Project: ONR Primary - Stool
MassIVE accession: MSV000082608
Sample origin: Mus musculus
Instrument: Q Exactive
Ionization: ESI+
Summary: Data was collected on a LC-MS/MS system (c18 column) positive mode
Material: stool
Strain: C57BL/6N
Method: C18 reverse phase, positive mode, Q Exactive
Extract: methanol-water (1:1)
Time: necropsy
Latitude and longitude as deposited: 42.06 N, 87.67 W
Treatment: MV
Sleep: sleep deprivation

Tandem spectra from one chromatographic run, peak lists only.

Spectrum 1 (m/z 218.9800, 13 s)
idx,m/e,RelativeIntensity (%)
1,84.0808,1
2,84.9596,3
3,116.9881,1
4,134.9986,4
5,144.9829,1
6,153.0090,1
7,154.9673,1
8,162.9935,4
9,172.9778,4
10,182.9614,1
11,190.9883,25
12,191.9892,3
13,200.9726,19
14,201.9735,2
15,218.9834,100

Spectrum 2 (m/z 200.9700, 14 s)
idx,m/e,RelativeIntensity (%)
1,84.9597,15
2,102.9701,3
3,116.9881,6
4,134.9986,21
5,141.1019,2
6,144.9829,4
7,153.0092,8
8,162.9935,25
9,163.9943,3
10,172.9778,14
11,190.9883,100
12,191.9892,12
13,200.9725,25

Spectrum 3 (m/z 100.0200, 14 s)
idx,m/e,RelativeIntensity (%)
1,56.9652,17
2,57.9352,3
3,58.9329,3
4,58.9538,7
5,58.9981,100
6,59.9408,7
7,59.9990,7
8,71.9520,9
9,72.0447,2
10,77.0084,77
11,78.0092,5
12,82.0138,90
13,83.0143,4
14,84.0807,4
15,89.0083,3
16,95.0188,14

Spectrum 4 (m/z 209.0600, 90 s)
idx,m/e,RelativeIntensity (%)
1,162.0548,100
2,163.0584,25
3,209.0635,4

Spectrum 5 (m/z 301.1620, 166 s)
idx,m/e,RelativeIntensity (%)
1,70.0656,2
2,84.0807,4
3,86.0965,4
4,144.1491,2
5,184.8500,3
6,190.0696,2
7,256.1921,3
8,295.3670,2
9,301.1608,100

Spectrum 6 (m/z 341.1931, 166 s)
idx,m/e,RelativeIntensity (%)
1,70.0655,10
2,81.1109,5
3,84.0810,10
4,86.0968,9
5,183.1492,6
6,199.9270,5
7,341.1927,100

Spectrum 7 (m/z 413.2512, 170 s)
idx,m/e,RelativeIntensity (%)
1,70.0652,7
2,72.0810,8
3,84.0807,7
4,86.0964,10
5,97.9656,5
6,151.1500,6
7,164.9661,7
8,218.7471,6
9,332.0992,6
10,398.2005,7
11,413.2513,100

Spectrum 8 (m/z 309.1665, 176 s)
idx,m/e,RelativeIntensity (%)
1,55.0547,2
2,70.0652,3
3,81.0697,4
4,83.9416,2
5,84.0807,2
6,93.0697,3
7,101.0593,2
8,109.0641,3
9,119.0856,3
10,133.1006,2
11,291.1560,3
12,291.1909,3
13,309.1656,100

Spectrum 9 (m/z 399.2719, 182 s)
idx,m/e,RelativeIntensity (%)
1,70.0654,5
2,99.0818,3
3,140.0511,3
4,399.2714,100

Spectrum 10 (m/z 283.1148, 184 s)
idx,m/e,RelativeIntensity (%)
1,82.0651,3
2,84.0807,6
3,91.9111,3
4,102.0370,3
5,184.0239,3
6,237.1093,4
7,265.1047,7
8,283.1148,100

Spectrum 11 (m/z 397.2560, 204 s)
idx,m/e,RelativeIntensity (%)
1,86.0962,4
2,91.9133,3
3,133.1016,3
4,183.0988,3
5,379.2500,6
6,397.2573,100

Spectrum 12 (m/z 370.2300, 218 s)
idx,m/e,RelativeIntensity (%)
1,60.9961,3
2,145.0049,3
3,351.2138,4
4,370.2294,100

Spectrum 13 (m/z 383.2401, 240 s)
idx,m/e,RelativeIntensity (%)
1,216.1665,6
2,297.3695,7
3,383.2356,100

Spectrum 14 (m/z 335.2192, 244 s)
idx,m/e,RelativeIntensity (%)
1,81.0694,16
2,176.1059,17
3,177.1292,14
4,317.2201,23
5,335.2195,100

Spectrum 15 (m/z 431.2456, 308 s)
idx,m/e,RelativeIntensity (%)
1,62.4203,8
2,95.7579,9
3,96.4305,11
4,99.6925,9
5,111.4182,9
6,190.3240,10
7,199.3354,9
8,200.5851,10
9,288.5077,10
10,387.4728,12
11,413.2370,100

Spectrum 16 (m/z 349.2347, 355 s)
idx,m/e,RelativeIntensity (%)
1,67.0585,4
2,294.9528,5
3,333.3971,6
4,349.2350,100

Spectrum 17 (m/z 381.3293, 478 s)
idx,m/e,RelativeIntensity (%)
1,129.0478,21
2,145.0428,22
3,171.0518,5
4,198.0334,5
5,381.3283,100

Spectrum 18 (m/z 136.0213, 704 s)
idx,m/e,RelativeIntensity (%)
1,54.0344,1
2,67.0294,1
3,94.0650,2
4,95.0601,1
5,109.0110,1
6,109.0758,2
7,118.0649,2
8,131.1099,1
9,136.0214,100

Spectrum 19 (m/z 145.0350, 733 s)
idx,m/e,RelativeIntensity (%)
1,62.9294,6
2,78.9971,2
3,84.9597,12
4,97.0075,8
5,103.9553,2
6,104.0084,2
7,121.9660,36
8,122.0191,100
